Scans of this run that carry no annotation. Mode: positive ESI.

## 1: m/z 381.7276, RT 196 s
Masse 89.059, Int. 999
Masse 133.086, Int. 745
Masse 144.077, Int. 229
Masse 166.090, Int. 399
Masse 177.111, Int. 382
Masse 188.103, Int. 390
Masse 210.116, Int. 259
Masse 221.139, Int. 195
Masse 362.224, Int. 190
Masse 373.214, Int. 378

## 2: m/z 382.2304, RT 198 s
Masse 89.059, Int. 999
Masse 133.085, Int. 596
Masse 144.076, Int. 375
Masse 166.091, Int. 491
Masse 177.113, Int. 346
Masse 188.103, Int. 465
Masse 210.116, Int. 373
Masse 232.131, Int. 173
Masse 373.215, Int. 446
Masse 373.718, Int. 200

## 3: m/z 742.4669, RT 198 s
Masse 87.043, Int. 32
Masse 89.059, Int. 215
Masse 133.086, Int. 232
Masse 177.112, Int. 88
Masse 723.438, Int. 203
Masse 724.442, Int. 67
Masse 740.464, Int. 999
Masse 742.473, Int. 91

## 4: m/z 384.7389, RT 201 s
Masse 80.053, Int. 183
Masse 89.059, Int. 973
Masse 102.066, Int. 192
Masse 124.081, Int. 198
Masse 133.085, Int. 999
Masse 146.094, Int. 125
Masse 155.099, Int. 297
Masse 177.112, Int. 519
Masse 199.125, Int. 170
Masse 221.138, Int. 142

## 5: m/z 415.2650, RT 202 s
Masse 89.059, Int. 999
Masse 102.066, Int. 90
Masse 133.086, Int. 983
Masse 155.100, Int. 199
Masse 177.112, Int. 562
Masse 199.125, Int. 180
Masse 221.138, Int. 323
Masse 243.155, Int. 143
Masse 406.245, Int. 163
Masse 413.206, Int. 114

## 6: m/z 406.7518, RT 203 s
Masse 80.054, Int. 143
Masse 89.059, Int. 982
Masse 102.067, Int. 182
Masse 124.080, Int. 181
Masse 133.085, Int. 999
Masse 155.100, Int. 280
Masse 168.107, Int. 80
Masse 177.112, Int. 505
Masse 199.126, Int. 172
Masse 221.137, Int. 160

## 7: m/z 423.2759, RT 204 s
Masse 89.059, Int. 999
Masse 133.085, Int. 933
Masse 166.090, Int. 197
Masse 177.112, Int. 646
Masse 199.126, Int. 323
Masse 221.138, Int. 371
Masse 406.251, Int. 730
Masse 406.751, Int. 251
Masse 414.762, Int. 304
Masse 417.241, Int. 334

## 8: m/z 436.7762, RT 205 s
Masse 89.059, Int. 999
Masse 133.085, Int. 760
Masse 144.076, Int. 136
Masse 155.100, Int. 165
Masse 166.089, Int. 100
Masse 177.112, Int. 607
Masse 199.126, Int. 184
Masse 221.139, Int. 224
Masse 243.151, Int. 116
Masse 435.220, Int. 133

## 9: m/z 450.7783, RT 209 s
Masse 87.042, Int. 174
Masse 89.059, Int. 999
Masse 102.067, Int. 139
Masse 124.080, Int. 154
Masse 133.085, Int. 968
Masse 155.098, Int. 297
Masse 164.104, Int. 114
Masse 177.113, Int. 869
Masse 199.125, Int. 395
Masse 221.139, Int. 163

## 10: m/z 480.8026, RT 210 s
Masse 89.059, Int. 965
Masse 133.085, Int. 999
Masse 155.099, Int. 169
Masse 166.089, Int. 119
Masse 177.111, Int. 596
Masse 188.104, Int. 112
Masse 199.126, Int. 201
Masse 221.140, Int. 426
Masse 243.151, Int. 136
Masse 479.246, Int. 183

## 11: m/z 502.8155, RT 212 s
Masse 87.041, Int. 102
Masse 89.058, Int. 999
Masse 124.079, Int. 91
Masse 133.085, Int. 967
Masse 177.111, Int. 473
Masse 199.127, Int. 181
Masse 221.139, Int. 347
Masse 243.152, Int. 113
Masse 265.164, Int. 120
Masse 501.259, Int. 168

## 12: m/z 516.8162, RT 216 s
Masse 87.043, Int. 108
Masse 89.058, Int. 805
Masse 124.081, Int. 163
Masse 131.069, Int. 110
Masse 133.085, Int. 999
Masse 146.094, Int. 111
Masse 155.100, Int. 133
Masse 177.112, Int. 671
Masse 199.127, Int. 287
Masse 221.140, Int. 231

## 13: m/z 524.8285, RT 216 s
Masse 89.058, Int. 792
Masse 133.086, Int. 999
Masse 134.088, Int. 132
Masse 177.114, Int. 277
Masse 199.127, Int. 102
Masse 221.139, Int. 178
Masse 232.130, Int. 112
Masse 243.152, Int. 206
Masse 265.169, Int. 121
Masse 523.268, Int. 112

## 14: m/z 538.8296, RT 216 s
Masse 89.059, Int. 784
Masse 102.068, Int. 109
Masse 124.081, Int. 148
Masse 133.085, Int. 999
Masse 155.099, Int. 183
Masse 177.113, Int. 531
Masse 199.126, Int. 244
Masse 221.138, Int. 325
Masse 243.153, Int. 129
Masse 527.307, Int. 125

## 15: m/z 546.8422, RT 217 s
Masse 87.042, Int. 137
Masse 89.058, Int. 999
Masse 133.086, Int. 880
Masse 177.112, Int. 599
Masse 199.123, Int. 180
Masse 221.139, Int. 380
Masse 243.152, Int. 296
Masse 265.166, Int. 182
Masse 545.286, Int. 154
Masse 546.843, Int. 152

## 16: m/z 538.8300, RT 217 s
Masse 87.043, Int. 134
Masse 89.059, Int. 771
Masse 131.070, Int. 115
Masse 133.085, Int. 999
Masse 155.099, Int. 225
Masse 177.113, Int. 498
Masse 199.125, Int. 218
Masse 221.138, Int. 363
Masse 243.148, Int. 143
Masse 265.161, Int. 105

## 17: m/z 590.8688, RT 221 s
Masse 89.059, Int. 902
Masse 133.085, Int. 999
Masse 177.111, Int. 685
Masse 188.103, Int. 129
Masse 199.125, Int. 118
Masse 221.136, Int. 331
Masse 243.152, Int. 243
Masse 265.167, Int. 232
Masse 589.313, Int. 194
Masse 590.872, Int. 259

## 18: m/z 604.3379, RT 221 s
Masse 89.059, Int. 383
Masse 133.085, Int. 440
Masse 177.113, Int. 222
Masse 210.117, Int. 156
Masse 593.347, Int. 408
Masse 593.847, Int. 270
Masse 601.329, Int. 279
Masse 601.859, Int. 789
Masse 602.362, Int. 467
Masse 604.337, Int. 999

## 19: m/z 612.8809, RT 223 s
Masse 89.059, Int. 871
Masse 133.086, Int. 999
Masse 144.078, Int. 180
Masse 177.110, Int. 419
Masse 199.123, Int. 197
Masse 221.140, Int. 319
Masse 243.153, Int. 293
Masse 309.187, Int. 120
Masse 611.328, Int. 202
Masse 612.882, Int. 184

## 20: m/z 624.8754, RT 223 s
Masse 89.059, Int. 194
Masse 133.085, Int. 179
Masse 177.113, Int. 88
Masse 221.138, Int. 59
Masse 540.004, Int. 87
Masse 612.879, Int. 62
Masse 615.358, Int. 62
Masse 621.900, Int. 64
Masse 622.029, Int. 999
Masse 623.034, Int. 205

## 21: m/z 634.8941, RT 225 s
Masse 89.059, Int. 486
Masse 133.086, Int. 999
Masse 177.114, Int. 494
Masse 188.103, Int. 110
Masse 221.138, Int. 417
Masse 243.150, Int. 141
Masse 265.166, Int. 148
Masse 626.882, Int. 100
Masse 633.352, Int. 160
Masse 634.901, Int. 274

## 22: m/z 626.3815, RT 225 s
Masse 89.058, Int. 473
Masse 133.086, Int. 999
Masse 155.100, Int. 176
Masse 177.113, Int. 556
Masse 221.139, Int. 309
Masse 243.156, Int. 167
Masse 623.034, Int. 660
Masse 623.876, Int. 284
Masse 624.036, Int. 246
Masse 624.370, Int. 272

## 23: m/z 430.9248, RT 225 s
Masse 89.058, Int. 999
Masse 102.068, Int. 460
Masse 124.080, Int. 177
Masse 131.069, Int. 188
Masse 133.085, Int. 835
Masse 146.092, Int. 161
Masse 155.099, Int. 286
Masse 177.108, Int. 371
Masse 178.116, Int. 177
Masse 221.138, Int. 227

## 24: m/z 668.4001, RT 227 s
Masse 89.059, Int. 820
Masse 133.085, Int. 999
Masse 177.111, Int. 573
Masse 221.138, Int. 251
Masse 656.911, Int. 378
Masse 659.387, Int. 240
Masse 665.422, Int. 753
Masse 665.919, Int. 549
Masse 666.427, Int. 363
Masse 668.402, Int. 496

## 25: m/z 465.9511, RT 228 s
Masse 89.059, Int. 999
Masse 133.084, Int. 621
Masse 166.089, Int. 274
Masse 177.111, Int. 317
Masse 188.104, Int. 193
Masse 210.116, Int. 180
Masse 221.140, Int. 314
Masse 232.131, Int. 137
Masse 243.151, Int. 140
Masse 254.147, Int. 145

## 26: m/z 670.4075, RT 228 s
Masse 89.060, Int. 717
Masse 133.085, Int. 999
Masse 177.112, Int. 749
Masse 199.125, Int. 191
Masse 221.140, Int. 387
Masse 243.151, Int. 326
Masse 659.382, Int. 247
Masse 667.901, Int. 811
Masse 668.393, Int. 249
Masse 668.905, Int. 229

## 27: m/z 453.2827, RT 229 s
Masse 89.059, Int. 754
Masse 102.069, Int. 150
Masse 124.081, Int. 310
Masse 133.085, Int. 999
Masse 144.074, Int. 197
Masse 155.096, Int. 149
Masse 166.089, Int. 146
Masse 177.113, Int. 538
Masse 188.103, Int. 164
Masse 221.138, Int. 198

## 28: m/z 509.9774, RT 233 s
Masse 87.045, Int. 155
Masse 89.058, Int. 999
Masse 133.085, Int. 925
Masse 155.098, Int. 170
Masse 166.090, Int. 246
Masse 177.113, Int. 733
Masse 215.126, Int. 312
Masse 221.139, Int. 281
Masse 243.153, Int. 253
Masse 265.163, Int. 207

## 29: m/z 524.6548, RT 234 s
Masse 89.059, Int. 708
Masse 133.085, Int. 999
Masse 144.077, Int. 194
Masse 155.099, Int. 295
Masse 166.089, Int. 324
Masse 177.111, Int. 715
Masse 188.104, Int. 238
Masse 221.137, Int. 374
Masse 232.129, Int. 180
Masse 513.300, Int. 176

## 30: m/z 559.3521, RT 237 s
Masse 89.058, Int. 242
Masse 133.086, Int. 270
Masse 177.112, Int. 111
Masse 215.127, Int. 999
Masse 216.131, Int. 141
Masse 259.156, Int. 120
Masse 303.180, Int. 87
Masse 523.310, Int. 187
Masse 541.322, Int. 195
Masse 559.350, Int. 195

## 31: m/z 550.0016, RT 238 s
Masse 89.059, Int. 999
Masse 102.067, Int. 168
Masse 124.081, Int. 261
Masse 133.085, Int. 946
Masse 146.095, Int. 202
Masse 155.099, Int. 422
Masse 177.112, Int. 650
Masse 199.124, Int. 247
Masse 221.138, Int. 279
Masse 243.152, Int. 252

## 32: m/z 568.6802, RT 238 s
Masse 89.058, Int. 736
Masse 124.080, Int. 192
Masse 133.085, Int. 999
Masse 144.078, Int. 148
Masse 177.111, Int. 556
Masse 210.119, Int. 241
Masse 221.139, Int. 381
Masse 254.142, Int. 155
Masse 265.163, Int. 230
Masse 276.152, Int. 251

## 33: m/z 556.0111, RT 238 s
Masse 89.059, Int. 811
Masse 124.081, Int. 266
Masse 133.085, Int. 999
Masse 155.097, Int. 216
Masse 177.112, Int. 702
Masse 199.125, Int. 263
Masse 215.126, Int. 764
Masse 221.137, Int. 350
Masse 265.164, Int. 198
Masse 523.310, Int. 296

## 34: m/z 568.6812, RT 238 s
Masse 87.042, Int. 220
Masse 89.059, Int. 946
Masse 133.084, Int. 999
Masse 155.099, Int. 174
Masse 177.112, Int. 638
Masse 188.102, Int. 273
Masse 199.124, Int. 196
Masse 215.127, Int. 231
Masse 221.140, Int. 311
Masse 243.147, Int. 214

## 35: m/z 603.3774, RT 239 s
Masse 89.058, Int. 112
Masse 133.085, Int. 136
Masse 215.128, Int. 999
Masse 216.132, Int. 91
Masse 259.156, Int. 100
Masse 303.180, Int. 89
Masse 567.334, Int. 79
Masse 585.347, Int. 172
Masse 586.353, Int. 73
Masse 603.380, Int. 290

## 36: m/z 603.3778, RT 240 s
Masse 89.059, Int. 220
Masse 133.085, Int. 340
Masse 177.112, Int. 99
Masse 215.128, Int. 999
Masse 216.131, Int. 147
Masse 259.154, Int. 98
Masse 567.333, Int. 157
Masse 585.351, Int. 191
Masse 586.352, Int. 96
Masse 603.376, Int. 277

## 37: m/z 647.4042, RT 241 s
Masse 89.059, Int. 93
Masse 133.085, Int. 159
Masse 215.127, Int. 999
Masse 216.131, Int. 135
Masse 259.156, Int. 108
Masse 303.184, Int. 137
Masse 347.202, Int. 81
Masse 611.368, Int. 88
Masse 629.382, Int. 119
Masse 647.405, Int. 278

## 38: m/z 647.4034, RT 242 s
Masse 89.058, Int. 87
Masse 133.086, Int. 93
Masse 215.128, Int. 999
Masse 216.130, Int. 141
Masse 259.153, Int. 111
Masse 303.180, Int. 162
Masse 347.206, Int. 64
Masse 612.362, Int. 65
Masse 629.372, Int. 198
Masse 647.403, Int. 267

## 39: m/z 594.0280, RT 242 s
Masse 89.060, Int. 525
Masse 124.082, Int. 126
Masse 133.085, Int. 999
Masse 146.094, Int. 191
Masse 155.100, Int. 275
Masse 177.111, Int. 660
Masse 199.127, Int. 352
Masse 221.138, Int. 278
Masse 243.149, Int. 83
Masse 265.163, Int. 91

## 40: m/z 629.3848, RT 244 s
Masse 87.043, Int. 329
Masse 89.058, Int. 775
Masse 102.068, Int. 254
Masse 124.082, Int. 373
Masse 133.085, Int. 999
Masse 177.113, Int. 747
Masse 215.128, Int. 384
Masse 221.141, Int. 348
Masse 243.147, Int. 306
Masse 265.162, Int. 343

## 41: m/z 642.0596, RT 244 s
Masse 89.058, Int. 999
Masse 124.082, Int. 481
Masse 133.085, Int. 984
Masse 144.076, Int. 495
Masse 177.110, Int. 613
Masse 199.123, Int. 492
Masse 215.129, Int. 685
Masse 221.143, Int. 754
Masse 635.069, Int. 334
Masse 636.706, Int. 394

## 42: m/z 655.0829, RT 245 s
Masse 89.059, Int. 999
Masse 102.066, Int. 166
Masse 124.081, Int. 354
Masse 133.085, Int. 823
Masse 177.112, Int. 516
Masse 221.139, Int. 300
Masse 649.748, Int. 173
Masse 651.370, Int. 197
Masse 652.363, Int. 204
Masse 653.366, Int. 195

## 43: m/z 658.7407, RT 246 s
Masse 80.054, Int. 135
Masse 89.060, Int. 674
Masse 133.085, Int. 999
Masse 175.094, Int. 163
Masse 177.112, Int. 318
Masse 221.141, Int. 213
Masse 243.157, Int. 337
Masse 252.163, Int. 124
Masse 265.162, Int. 198
Masse 651.391, Int. 131

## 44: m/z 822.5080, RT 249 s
Masse 89.060, Int. 140
Masse 133.085, Int. 146
Masse 189.110, Int. 77
Masse 215.127, Int. 999
Masse 216.128, Int. 170
Masse 259.156, Int. 241
Masse 303.183, Int. 164
Masse 347.212, Int. 69
Masse 391.235, Int. 87
Masse 822.515, Int. 858

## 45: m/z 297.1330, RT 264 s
Masse 95.084, Int. 97
Masse 150.136, Int. 52
Masse 154.060, Int. 73
Masse 154.128, Int. 54
Masse 162.964, Int. 66
Masse 184.923, Int. 81
Masse 219.019, Int. 47
Masse 235.072, Int. 63
Masse 236.136, Int. 59
Masse 297.130, Int. 999

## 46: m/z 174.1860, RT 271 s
Masse 124.048, Int. 90
Masse 127.078, Int. 69
Masse 131.084, Int. 72
Masse 146.153, Int. 80
Masse 150.012, Int. 50
Masse 156.180, Int. 103
Masse 174.187, Int. 999

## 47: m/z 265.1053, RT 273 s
Masse 114.028, Int. 77
Masse 171.072, Int. 85
Masse 195.105, Int. 114
Masse 197.031, Int. 85
Masse 206.074, Int. 108
Masse 223.120, Int. 106
Masse 232.116, Int. 126
Masse 245.140, Int. 85
Masse 263.156, Int. 83
Masse 265.105, Int. 999

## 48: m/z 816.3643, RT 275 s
Masse 89.059, Int. 219
Masse 133.083, Int. 375
Masse 341.068, Int. 235
Masse 385.089, Int. 646
Masse 429.114, Int. 999
Masse 430.118, Int. 392
Masse 473.152, Int. 219
Masse 715.462, Int. 258
Masse 800.355, Int. 238
Masse 816.363, Int. 604

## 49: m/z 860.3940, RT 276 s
Masse 133.085, Int. 141
Masse 237.079, Int. 152
Masse 385.086, Int. 119
Masse 386.098, Int. 174
Masse 429.120, Int. 999
Masse 430.112, Int. 163
Masse 473.141, Int. 178
Masse 550.187, Int. 119
Masse 841.440, Int. 145
Masse 860.391, Int. 735

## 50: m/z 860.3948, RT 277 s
Masse 193.049, Int. 243
Masse 194.051, Int. 236
Masse 237.076, Int. 274
Masse 281.101, Int. 205
Masse 385.089, Int. 475
Masse 386.095, Int. 253
Masse 429.116, Int. 999
Masse 430.124, Int. 298
Masse 841.464, Int. 270
Masse 860.395, Int. 759

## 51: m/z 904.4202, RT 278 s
Masse 237.076, Int. 154
Masse 325.123, Int. 158
Masse 385.095, Int. 779
Masse 429.124, Int. 999
Masse 430.124, Int. 274
Masse 473.135, Int. 208
Masse 609.213, Int. 151
Masse 885.529, Int. 189
Masse 902.443, Int. 158
Masse 904.417, Int. 939

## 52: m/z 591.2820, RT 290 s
Masse 146.062, Int. 630
Masse 177.101, Int. 451
Masse 203.082, Int. 719
Masse 208.136, Int. 539
Masse 219.075, Int. 290
Masse 303.170, Int. 315
Masse 327.204, Int. 366
Masse 384.153, Int. 413
Masse 589.358, Int. 923
Masse 591.282, Int. 999

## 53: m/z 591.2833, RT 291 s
Masse 119.083, Int. 172
Masse 146.059, Int. 502
Masse 177.106, Int. 341
Masse 236.112, Int. 193
Masse 265.088, Int. 234
Masse 303.173, Int. 193
Masse 384.163, Int. 306
Masse 410.210, Int. 215
Masse 589.353, Int. 999
Masse 591.281, Int. 728

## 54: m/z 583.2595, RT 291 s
Masse 89.058, Int. 167
Masse 133.084, Int. 201
Masse 225.183, Int. 178
Masse 241.179, Int. 595
Masse 297.123, Int. 538
Masse 299.129, Int. 136
Masse 481.267, Int. 190
Masse 496.323, Int. 129
Masse 568.372, Int. 170
Masse 583.259, Int. 999

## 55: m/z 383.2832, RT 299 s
Masse 171.138, Int. 999
Masse 172.141, Int. 110
Masse 365.254, Int. 123

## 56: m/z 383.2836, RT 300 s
Masse 171.138, Int. 999
Masse 172.141, Int. 129
Masse 365.255, Int. 121

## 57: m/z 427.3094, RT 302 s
Masse 171.138, Int. 999
Masse 172.141, Int. 124
Masse 409.279, Int. 143
Masse 410.283, Int. 44

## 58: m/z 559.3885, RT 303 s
Masse 89.059, Int. 48
Masse 133.085, Int. 48
Masse 171.138, Int. 999
Masse 172.141, Int. 100
Masse 541.359, Int. 186
Masse 542.363, Int. 54
Masse 559.388, Int. 126

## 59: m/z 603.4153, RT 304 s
Masse 89.059, Int. 47
Masse 133.085, Int. 66
Masse 171.138, Int. 999
Masse 172.141, Int. 105
Masse 585.385, Int. 164
Masse 586.389, Int. 51
Masse 603.414, Int. 175

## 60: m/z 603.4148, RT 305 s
Masse 89.059, Int. 57
Masse 133.085, Int. 62
Masse 171.138, Int. 999
Masse 172.141, Int. 111
Masse 585.385, Int. 173
Masse 586.389, Int. 53
Masse 603.414, Int. 191

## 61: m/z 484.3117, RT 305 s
Masse 103.037, Int. 33
Masse 171.137, Int. 999
Masse 172.141, Int. 131
Masse 467.279, Int. 64
Masse 484.309, Int. 222

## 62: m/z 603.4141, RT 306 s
Masse 89.059, Int. 52
Masse 133.085, Int. 67
Masse 171.138, Int. 999
Masse 172.141, Int. 111
Masse 177.111, Int. 33
Masse 585.384, Int. 229
Masse 586.388, Int. 79
Masse 603.414, Int. 235

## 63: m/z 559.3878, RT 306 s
Masse 89.059, Int. 44
Masse 133.085, Int. 62
Masse 171.138, Int. 999
Masse 172.141, Int. 92
Masse 541.358, Int. 200
Masse 542.361, Int. 62
Masse 559.388, Int. 117

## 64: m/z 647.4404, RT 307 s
Masse 89.059, Int. 64
Masse 133.085, Int. 81
Masse 171.138, Int. 999
Masse 172.141, Int. 110
Masse 177.112, Int. 34
Masse 629.411, Int. 204
Masse 630.415, Int. 75
Masse 647.440, Int. 338

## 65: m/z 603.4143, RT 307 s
Masse 89.059, Int. 48
Masse 133.086, Int. 59
Masse 171.138, Int. 999
Masse 172.141, Int. 108
Masse 585.385, Int. 146
Masse 586.387, Int. 46
Masse 603.414, Int. 143

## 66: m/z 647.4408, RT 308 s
Masse 89.059, Int. 71
Masse 133.085, Int. 74
Masse 171.138, Int. 999
Masse 172.141, Int. 100
Masse 177.112, Int. 35
Masse 629.411, Int. 122
Masse 630.413, Int. 50
Masse 647.441, Int. 188

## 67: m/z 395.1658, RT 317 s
Masse 149.096, Int. 67
Masse 156.950, Int. 67
Masse 180.023, Int. 92
Masse 191.041, Int. 69
Masse 215.066, Int. 79
Masse 279.006, Int. 65
Masse 335.155, Int. 123
Masse 373.131, Int. 71
Masse 391.145, Int. 144
Masse 395.168, Int. 999

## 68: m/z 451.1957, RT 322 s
Masse 149.133, Int. 999
Masse 258.999, Int. 240
Masse 277.012, Int. 296
Masse 329.193, Int. 765
Masse 405.162, Int. 498
Masse 423.173, Int. 421
Masse 426.138, Int. 305
Masse 428.181, Int. 602
Masse 444.151, Int. 468
Masse 446.189, Int. 356

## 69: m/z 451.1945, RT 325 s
Masse 149.128, Int. 169
Masse 277.004, Int. 153
Masse 329.193, Int. 138
Masse 405.167, Int. 999
Masse 406.163, Int. 158
Masse 423.169, Int. 340
Masse 426.135, Int. 225
Masse 428.176, Int. 690
Masse 444.148, Int. 406
Masse 446.184, Int. 142

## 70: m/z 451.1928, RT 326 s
Masse 149.132, Int. 338
Masse 196.998, Int. 218
Masse 277.004, Int. 375
Masse 369.138, Int. 262
Masse 405.163, Int. 999
Masse 421.135, Int. 249
Masse 423.176, Int. 873
Masse 424.181, Int. 399
Masse 426.131, Int. 317
Masse 428.178, Int. 583

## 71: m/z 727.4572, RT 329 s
Masse 323.258, Int. 73
Masse 357.282, Int. 54
Masse 358.282, Int. 62
Masse 413.267, Int. 350
Masse 414.269, Int. 115
Masse 415.282, Int. 999
Masse 416.285, Int. 259
Masse 417.290, Int. 41
Masse 433.293, Int. 182
Masse 725.339, Int. 74

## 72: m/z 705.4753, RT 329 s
Masse 247.170, Int. 73
Masse 337.252, Int. 155
Masse 339.268, Int. 73
Masse 355.264, Int. 444
Masse 356.266, Int. 111
Masse 357.278, Int. 999
Masse 358.282, Int. 265
Masse 373.273, Int. 441
Masse 374.277, Int. 131
Masse 375.290, Int. 87

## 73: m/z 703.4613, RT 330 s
Masse 215.179, Int. 62
Masse 337.252, Int. 277
Masse 338.258, Int. 93
Masse 355.263, Int. 977
Masse 356.267, Int. 221
Masse 357.279, Int. 752
Masse 358.281, Int. 142
Masse 373.274, Int. 999
Masse 374.277, Int. 225
Masse 375.285, Int. 100

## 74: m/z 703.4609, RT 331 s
Masse 269.209, Int. 51
Masse 337.254, Int. 319
Masse 338.254, Int. 108
Masse 355.263, Int. 999
Masse 356.267, Int. 205
Masse 357.279, Int. 664
Masse 358.282, Int. 97
Masse 373.274, Int. 940
Masse 374.277, Int. 265
Masse 375.284, Int. 62

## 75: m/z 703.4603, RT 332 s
Masse 171.138, Int. 70
Masse 227.181, Int. 109
Masse 337.251, Int. 335
Masse 355.262, Int. 999
Masse 356.269, Int. 356
Masse 357.279, Int. 658
Masse 358.281, Int. 78
Masse 373.274, Int. 987
Masse 374.279, Int. 257
Masse 375.286, Int. 74

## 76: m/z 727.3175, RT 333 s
Masse 225.162, Int. 265
Masse 269.209, Int. 103
Masse 285.184, Int. 110
Masse 413.265, Int. 798
Masse 414.271, Int. 163
Masse 415.277, Int. 455
Masse 416.286, Int. 115
Masse 667.290, Int. 355
Masse 725.339, Int. 367
Masse 727.316, Int. 999

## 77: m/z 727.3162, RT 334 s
Masse 133.086, Int. 148
Masse 225.163, Int. 241
Masse 285.186, Int. 150
Masse 413.265, Int. 533
Masse 415.285, Int. 98
Masse 665.313, Int. 184
Masse 667.299, Int. 204
Masse 668.299, Int. 100
Masse 725.334, Int. 441
Masse 727.319, Int. 999

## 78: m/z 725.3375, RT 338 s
Masse 225.163, Int. 321
Masse 285.185, Int. 242
Masse 607.273, Int. 150
Masse 645.319, Int. 143
Masse 646.313, Int. 171
Masse 665.316, Int. 256
Masse 722.364, Int. 138
Masse 723.367, Int. 148
Masse 723.460, Int. 140
Masse 725.328, Int. 999

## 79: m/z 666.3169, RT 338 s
Masse 133.092, Int. 289
Masse 159.114, Int. 264
Masse 335.161, Int. 467
Masse 485.258, Int. 380
Masse 490.291, Int. 293
Masse 545.274, Int. 368
Masse 605.296, Int. 624
Masse 606.301, Int. 293
Masse 663.429, Int. 260
Masse 666.319, Int. 999

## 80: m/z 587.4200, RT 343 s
Masse 89.059, Int. 38
Masse 133.086, Int. 47
Masse 199.169, Int. 999
Masse 200.173, Int. 125
Masse 569.389, Int. 164
Masse 570.394, Int. 47
Masse 587.419, Int. 133

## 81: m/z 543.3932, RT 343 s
Masse 89.059, Int. 36
Masse 133.086, Int. 41
Masse 199.169, Int. 999
Masse 200.173, Int. 122
Masse 525.364, Int. 194
Masse 526.368, Int. 51
Masse 543.394, Int. 87

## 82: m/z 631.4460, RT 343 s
Masse 89.059, Int. 52
Masse 133.085, Int. 60
Masse 199.169, Int. 999
Masse 200.173, Int. 132
Masse 613.416, Int. 135
Masse 614.418, Int. 41
Masse 631.446, Int. 180

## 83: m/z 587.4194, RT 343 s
Masse 89.059, Int. 41
Masse 133.085, Int. 48
Masse 199.169, Int. 999
Masse 200.173, Int. 117
Masse 569.390, Int. 227
Masse 570.394, Int. 70
Masse 587.420, Int. 193

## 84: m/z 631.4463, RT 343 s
Masse 89.059, Int. 52
Masse 133.086, Int. 56
Masse 199.169, Int. 999
Masse 200.173, Int. 128
Masse 613.416, Int. 139
Masse 614.420, Int. 47
Masse 631.446, Int. 177

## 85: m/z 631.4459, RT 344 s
Masse 89.059, Int. 44
Masse 133.085, Int. 64
Masse 199.169, Int. 999
Masse 200.173, Int. 119
Masse 613.416, Int. 206
Masse 614.418, Int. 73
Masse 631.447, Int. 277

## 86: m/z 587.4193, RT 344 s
Masse 89.059, Int. 40
Masse 133.086, Int. 56
Masse 199.169, Int. 999
Masse 200.173, Int. 117
Masse 569.390, Int. 154
Masse 570.393, Int. 49
Masse 587.419, Int. 132

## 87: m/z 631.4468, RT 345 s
Masse 89.059, Int. 48
Masse 133.085, Int. 53
Masse 199.169, Int. 999
Masse 200.174, Int. 118
Masse 613.417, Int. 147
Masse 614.419, Int. 56
Masse 631.446, Int. 185

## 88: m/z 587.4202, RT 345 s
Masse 89.059, Int. 45
Masse 133.085, Int. 59
Masse 199.169, Int. 999
Masse 200.173, Int. 141
Masse 569.390, Int. 144
Masse 570.395, Int. 46
Masse 587.421, Int. 114

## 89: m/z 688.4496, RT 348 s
Masse 89.058, Int. 103
Masse 103.037, Int. 64
Masse 133.087, Int. 219
Masse 177.111, Int. 84
Masse 199.168, Int. 999
Masse 200.173, Int. 122
Masse 227.199, Int. 110
Masse 349.182, Int. 68
Masse 671.413, Int. 80
Masse 688.453, Int. 509

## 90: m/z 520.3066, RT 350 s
Masse 107.083, Int. 374
Masse 121.102, Int. 394
Masse 171.140, Int. 364
Masse 203.179, Int. 843
Masse 263.200, Int. 404
Masse 321.242, Int. 377
Masse 383.243, Int. 489
Masse 443.268, Int. 394
Masse 517.299, Int. 999
Masse 518.305, Int. 415

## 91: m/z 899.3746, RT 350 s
Masse 209.134, Int. 240
Masse 221.141, Int. 306
Masse 278.198, Int. 282
Masse 337.225, Int. 201
Masse 397.241, Int. 204
Masse 398.247, Int. 228
Masse 839.374, Int. 456
Masse 895.417, Int. 369
Masse 896.406, Int. 267
Masse 897.411, Int. 999

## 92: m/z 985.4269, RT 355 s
Masse 145.100, Int. 178
Masse 197.133, Int. 94
Masse 364.235, Int. 101
Masse 484.274, Int. 137
Masse 923.430, Int. 112
Masse 925.409, Int. 112
Masse 981.412, Int. 148
Masse 982.444, Int. 190
Masse 983.436, Int. 330
Masse 985.427, Int. 999

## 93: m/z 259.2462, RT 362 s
Masse 212.235, Int. 82
Masse 230.248, Int. 999
Masse 231.251, Int. 185
Masse 240.232, Int. 443
Masse 241.236, Int. 96
Masse 259.247, Int. 239

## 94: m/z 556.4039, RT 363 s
Masse 89.058, Int. 194
Masse 95.084, Int. 40
Masse 124.079, Int. 50
Masse 133.085, Int. 249
Masse 177.111, Int. 82
Masse 213.184, Int. 999
Masse 214.187, Int. 160
Masse 507.366, Int. 50
Masse 539.378, Int. 150
Masse 556.405, Int. 289

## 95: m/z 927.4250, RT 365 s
Masse 687.332, Int. 127
Masse 688.342, Int. 113
Masse 826.555, Int. 247
Masse 865.413, Int. 183
Masse 867.392, Int. 137
Masse 923.023, Int. 276
Masse 923.423, Int. 189
Masse 924.419, Int. 130
Masse 925.441, Int. 608
Masse 927.417, Int. 999

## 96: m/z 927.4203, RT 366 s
Masse 746.375, Int. 118
Masse 805.401, Int. 124
Masse 807.394, Int. 150
Masse 826.555, Int. 386
Masse 827.549, Int. 192
Masse 867.387, Int. 150
Masse 923.016, Int. 314
Masse 923.463, Int. 168
Masse 925.438, Int. 955
Masse 927.422, Int. 999

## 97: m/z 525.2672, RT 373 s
Masse 89.059, Int. 148
Masse 133.085, Int. 124
Masse 177.111, Int. 107
Masse 199.169, Int. 999
Masse 200.171, Int. 133
Masse 203.179, Int. 204
Masse 405.224, Int. 55
Masse 465.252, Int. 53
Masse 523.292, Int. 137
Masse 525.266, Int. 514

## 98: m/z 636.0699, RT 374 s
Masse 85.099, Int. 232
Masse 89.058, Int. 918
Masse 121.064, Int. 260
Masse 133.085, Int. 999
Masse 177.111, Int. 677
Masse 221.136, Int. 312
Masse 291.229, Int. 235
Masse 630.393, Int. 318
Masse 630.731, Int. 268
Masse 636.070, Int. 728

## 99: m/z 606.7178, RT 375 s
Masse 85.100, Int. 241
Masse 89.058, Int. 750
Masse 133.085, Int. 999
Masse 177.111, Int. 721
Masse 221.139, Int. 350
Masse 247.205, Int. 250
Masse 291.230, Int. 253
Masse 601.042, Int. 221
Masse 601.381, Int. 225
Masse 606.720, Int. 384

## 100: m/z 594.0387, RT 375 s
Masse 85.100, Int. 305
Masse 89.058, Int. 882
Masse 121.063, Int. 226
Masse 133.085, Int. 999
Masse 177.111, Int. 674
Masse 221.137, Int. 339
Masse 247.203, Int. 229
Masse 291.231, Int. 267
Masse 592.378, Int. 265
Masse 594.031, Int. 276

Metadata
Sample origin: Homo sapiens
Mass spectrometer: maXis
Study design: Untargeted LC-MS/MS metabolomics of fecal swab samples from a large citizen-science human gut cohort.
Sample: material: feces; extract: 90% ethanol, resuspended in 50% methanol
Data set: AmericanGut3K dataset
MassIVE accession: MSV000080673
